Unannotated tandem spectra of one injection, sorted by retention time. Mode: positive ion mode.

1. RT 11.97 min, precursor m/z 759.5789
Mass: 101.0441,161.1130,217.1728,291.1409,535.3229,536.3207,647.4503,648.4539,689.5103,756.5833,756.6200,757.3964,757.5732,759.5773
height: 0.01,0.02,0.01,0.01,0.03,0.02,0.12,0.04,0.01,0.01,0.01,0.01,0.06,1.00

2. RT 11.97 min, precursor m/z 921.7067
Mass: 226.9379,309.2723,788.6299,918.6711,919.7305,921.7068
height: 0.02,0.03,0.02,0.02,0.02,1.00

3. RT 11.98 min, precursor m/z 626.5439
Mass: 84.9988,95.0586,99.0163,209.0607,219.0842,226.9364,300.2178,311.2085,355.0616,623.0310,623.5356,624.0297,624.5272,626.5474
height: 0.07,0.03,0.06,0.05,0.10,0.03,0.03,0.05,0.04,0.18,0.05,0.07,0.04,1.00

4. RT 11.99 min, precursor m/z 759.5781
Mass: 147.0964,161.1089,405.1848,423.1925,535.3204,536.3239,647.4489,648.4526,649.4541,649.4801,756.5531,756.6152,757.5805,759.5778
height: 0.01,0.01,0.01,0.01,0.04,0.02,0.12,0.06,0.01,0.01,0.01,0.01,0.02,1.00

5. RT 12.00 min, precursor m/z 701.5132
Mass: 226.9421,293.1244,294.1308,319.1795,321.1573,333.1950,359.2876,698.9858,699.5396,701.5140
height: 0.04,0.81,0.16,0.03,0.05,0.02,0.02,0.02,0.05,1.00

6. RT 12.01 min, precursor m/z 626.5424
Mass: 84.9998,99.0176,144.0822,219.0807,226.9341,291.1460,299.0519,311.2131,357.1988,542.0155,623.0306,624.0355,624.5316,626.5464
height: 0.08,0.08,0.03,0.11,0.07,0.03,0.03,0.04,0.03,0.04,0.15,0.09,0.07,1.00

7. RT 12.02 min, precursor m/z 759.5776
Mass: 175.1298,184.0518,409.3787,423.1991,437.1920,517.3156,535.3266,647.4518,648.4519,649.4615,756.5676,757.4594,757.5957,759.5772
height: 0.01,0.01,0.01,0.01,0.01,0.01,0.04,0.15,0.04,0.02,0.01,0.01,0.02,1.00

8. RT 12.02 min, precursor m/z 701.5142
Mass: 226.9355,293.1246,294.1286,321.1576,359.2877,701.5126
height: 0.03,1.00,0.17,0.05,0.02,0.90

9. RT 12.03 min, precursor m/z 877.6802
Mass: 104.0803,158.9415,216.9034,226.9361,309.2704,310.2687,408.3087,811.4611,812.4665,874.6472,874.7161,875.5860,877.6787
height: 0.01,0.01,0.01,0.01,0.01,0.01,0.01,0.06,0.03,0.01,0.01,0.01,1.00

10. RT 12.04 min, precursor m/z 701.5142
Mass: 226.9357,293.1243,294.1289,359.2873,701.5129
height: 0.03,1.00,0.14,0.03,0.79

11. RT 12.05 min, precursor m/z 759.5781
Mass: 147.0937,161.1084,226.9370,423.2018,535.3185,647.4509,648.4581,649.4495,689.5365,756.5937,757.3929,757.5740,757.6009,759.5765
height: 0.01,0.01,0.01,0.01,0.03,0.11,0.04,0.01,0.01,0.01,0.01,0.02,0.02,1.00

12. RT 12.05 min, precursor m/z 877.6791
Mass: 158.9452,224.1814,226.9382,310.2749,311.2713,323.1456,811.4642,812.4689,874.5666,874.6649,874.7324,877.6782
height: 0.01,0.01,0.01,0.01,0.01,0.01,0.07,0.04,0.01,0.01,0.01,1.00

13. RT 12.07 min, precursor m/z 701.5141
Mass: 226.9369,293.1243,294.1283,699.5428,701.5137
height: 0.02,1.00,0.16,0.02,0.86

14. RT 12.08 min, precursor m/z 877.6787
Mass: 146.9558,207.9827,226.9317,388.2165,555.2285,739.5462,811.3220,811.4640,812.4691,813.4575,874.6007,874.6795,875.6771,877.6789
height: 0.02,0.03,0.04,0.02,0.03,0.02,0.03,0.30,0.13,0.03,0.03,0.03,0.02,1.00

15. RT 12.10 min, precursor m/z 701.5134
Mass: 226.9353,293.1244,294.1287,295.1301,359.2862,699.5342,701.5137
height: 0.04,1.00,0.15,0.03,0.05,0.02,0.85

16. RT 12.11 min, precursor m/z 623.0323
Mass: 289.9322,311.9360,351.9511,393.9661,413.9718,415.9666,455.9833,457.9806,475.9909,477.9845,540.0044,541.0090,558.0164,623.0294
height: 0.10,0.09,0.13,0.16,0.09,0.10,0.22,0.10,0.22,0.36,1.00,0.12,0.33,0.99

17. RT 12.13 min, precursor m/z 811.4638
Mass: 226.9367,270.9734,273.1680,555.2233,556.2214,583.2517,584.2529,585.2498,807.6339,808.6453,809.4453,809.5409,809.6364,811.4638
height: 0.02,0.01,0.02,0.08,0.03,0.11,0.04,0.02,0.02,0.03,0.02,0.02,0.02,1.00

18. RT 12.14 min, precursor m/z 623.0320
Mass: 226.9373,289.9307,331.9435,351.9532,393.9639,413.9734,415.9673,455.9803,475.9895,477.9833,540.0031,541.0062,558.0141,623.0316
height: 0.05,0.06,0.06,0.06,0.17,0.10,0.12,0.10,0.17,0.25,0.81,0.10,0.17,1.00

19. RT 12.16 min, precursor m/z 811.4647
Mass: 184.0524,226.9368,270.9726,555.2173,556.2234,583.2515,584.2552,585.2553,587.4611,689.4930,807.6444,808.4852,809.4551,811.4645
height: 0.01,0.02,0.01,0.09,0.03,0.11,0.03,0.02,0.01,0.01,0.01,0.01,0.03,1.00

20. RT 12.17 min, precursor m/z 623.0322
Mass: 289.9323,331.9424,351.9512,393.9615,413.9723,415.9633,455.9814,457.9801,475.9913,477.9869,540.0043,541.0088,558.0148,623.0321
height: 0.05,0.08,0.07,0.16,0.08,0.08,0.14,0.05,0.15,0.29,0.85,0.07,0.24,1.00

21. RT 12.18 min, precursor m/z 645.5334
Mass: 262.2397,264.2553,265.2582,280.2515,281.2546,500.4791,501.4814,502.4950,503.4988,518.4908,519.4938,520.5056,521.5092,522.5135
height: 0.24,0.80,0.17,0.41,0.08,0.35,0.14,0.99,0.38,0.39,0.13,1.00,0.39,0.07

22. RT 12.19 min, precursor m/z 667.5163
Mass: 129.9793,147.9917,226.9371,540.4726,541.4761,542.4879,543.4916,558.4842,559.4900,560.5003,561.5038,562.5087,665.4998,667.5158
height: 0.16,1.00,0.06,0.26,0.10,0.66,0.30,0.32,0.10,0.68,0.26,0.05,0.27,0.80

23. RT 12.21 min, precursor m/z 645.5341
Mass: 262.2396,263.2428,264.2556,265.2589,280.2511,500.4783,501.4836,502.4949,503.4980,504.4997,518.4905,519.4948,520.5060,521.5094
height: 0.29,0.08,0.77,0.16,0.44,0.48,0.14,1.00,0.39,0.07,0.46,0.16,0.99,0.37

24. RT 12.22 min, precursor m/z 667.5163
Mass: 129.9790,147.9914,148.9938,226.9359,540.4724,541.4777,542.4883,543.4919,558.4820,559.4861,560.5001,561.5037,665.4993,667.5149
height: 0.23,1.00,0.04,0.08,0.38,0.12,0.72,0.27,0.35,0.19,0.71,0.23,0.40,0.81

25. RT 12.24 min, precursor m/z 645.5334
Mass: 262.2399,264.2557,265.2584,280.2519,281.2543,500.4797,501.4832,502.4957,503.4982,518.4902,519.4946,520.5059,521.5101,522.5125
height: 0.33,0.75,0.16,0.37,0.09,0.43,0.17,0.93,0.37,0.48,0.15,1.00,0.37,0.08

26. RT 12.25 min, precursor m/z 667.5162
Mass: 129.9784,147.9911,148.9972,540.4751,541.4725,542.4890,543.4923,558.4858,559.4869,560.5008,561.5034,622.0283,665.4994,667.5177
height: 0.12,1.00,0.06,0.33,0.12,0.49,0.20,0.40,0.11,0.70,0.24,0.11,0.32,0.66

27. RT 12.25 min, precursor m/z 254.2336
Mass: 69.0391,83.0572,93.0411,97.0725,98.0683,100.0853,115.9381,123.0937,172.0673,212.2201,213.2250,251.9011,252.2347,254.2345
height: 0.06,0.08,0.04,0.11,0.04,0.06,0.06,0.04,0.04,1.00,0.17,0.04,0.04,0.21

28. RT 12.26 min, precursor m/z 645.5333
Mass: 262.2401,263.2432,264.2555,265.2585,280.2503,281.2552,500.4796,501.4814,502.4953,503.4989,518.4898,519.4947,520.5056,521.5092
height: 0.36,0.09,0.89,0.19,0.42,0.11,0.55,0.21,0.99,0.37,0.56,0.20,1.00,0.40

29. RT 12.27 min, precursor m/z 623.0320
Mass: 289.9303,331.9453,351.9503,393.9644,413.9722,415.9664,455.9821,457.9791,475.9899,477.9849,540.0039,541.0053,558.0153,623.0323
height: 0.04,0.08,0.08,0.18,0.10,0.11,0.14,0.04,0.19,0.32,0.82,0.09,0.27,1.00

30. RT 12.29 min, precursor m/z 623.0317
Mass: 289.9316,331.9440,351.9511,393.9645,413.9710,415.9669,455.9837,457.9780,475.9890,477.9854,540.0043,541.0079,558.0145,623.0317
height: 0.04,0.08,0.05,0.14,0.10,0.09,0.16,0.04,0.16,0.26,0.77,0.09,0.25,1.00

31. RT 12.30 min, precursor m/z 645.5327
Mass: 256.2509,262.2392,264.2546,265.2582,280.2521,500.4812,501.4842,502.4954,503.5011,518.4914,519.4944,520.5057,521.5093,644.0101
height: 0.08,0.34,0.76,0.14,0.42,0.61,0.23,0.98,0.27,0.60,0.22,1.00,0.39,0.10

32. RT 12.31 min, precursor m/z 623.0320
Mass: 269.9246,331.9436,351.9519,393.9642,413.9704,415.9674,455.9815,457.9771,475.9895,477.9856,540.0042,541.0070,558.0152,623.0312
height: 0.04,0.11,0.09,0.19,0.13,0.11,0.14,0.07,0.20,0.32,0.86,0.10,0.32,1.00

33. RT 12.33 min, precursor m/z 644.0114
Mass: 214.9017,262.2391,264.2546,265.2575,280.2518,500.4808,501.4816,502.4945,503.4984,518.4898,519.4910,520.5058,521.5085,644.0121
height: 0.08,0.15,0.41,0.08,0.20,0.48,0.18,0.64,0.16,0.61,0.26,1.00,0.35,0.41

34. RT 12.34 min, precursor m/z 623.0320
Mass: 289.9317,331.9455,351.9509,393.9637,413.9705,415.9650,455.9828,457.9775,475.9891,477.9855,540.0040,541.0079,558.0149,623.0316
height: 0.05,0.11,0.08,0.18,0.12,0.11,0.16,0.05,0.17,0.30,0.79,0.11,0.24,1.00

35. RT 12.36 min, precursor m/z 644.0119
Mass: 214.9018,250.9260,262.2395,264.2573,280.2515,500.4804,501.4845,502.4973,503.4995,518.4890,519.5001,520.5044,521.5111,644.0115
height: 0.33,0.26,0.38,0.66,0.36,0.54,0.19,1.00,0.44,0.65,0.21,0.80,0.37,0.89

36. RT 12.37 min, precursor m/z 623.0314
Mass: 289.9312,331.9441,351.9508,393.9636,413.9704,415.9666,455.9824,457.9790,475.9901,477.9856,540.0045,541.0065,558.0151,623.0319
height: 0.06,0.09,0.07,0.17,0.10,0.12,0.14,0.05,0.17,0.27,0.79,0.08,0.23,1.00

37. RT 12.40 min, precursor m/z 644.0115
Mass: 214.9022,230.8761,248.8845,262.2376,264.2544,266.8968,280.2517,325.2101,500.4785,502.4925,503.5009,518.4885,520.5050,644.0114
height: 0.32,0.11,0.09,0.18,0.22,0.13,0.11,0.24,0.21,0.32,0.15,0.48,0.34,1.00

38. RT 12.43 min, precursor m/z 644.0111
Mass: 230.8749,264.2627,266.9062,280.2491,325.2013,339.1845,387.1842,500.4773,502.4942,518.4956,519.4934,520.5083,521.5054,644.0109
height: 0.09,0.09,0.06,0.09,0.28,0.09,0.06,0.16,0.19,0.11,0.06,0.17,0.06,1.00

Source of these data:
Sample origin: Sarcophyton glaucum
Mass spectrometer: maXis
This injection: material: soft coral, dried; extract: dichloromethane-methanol (1:1); method: C18 reverse phase, ESI positive, maXis; setting: marine, 5-30 m depth
Dataset: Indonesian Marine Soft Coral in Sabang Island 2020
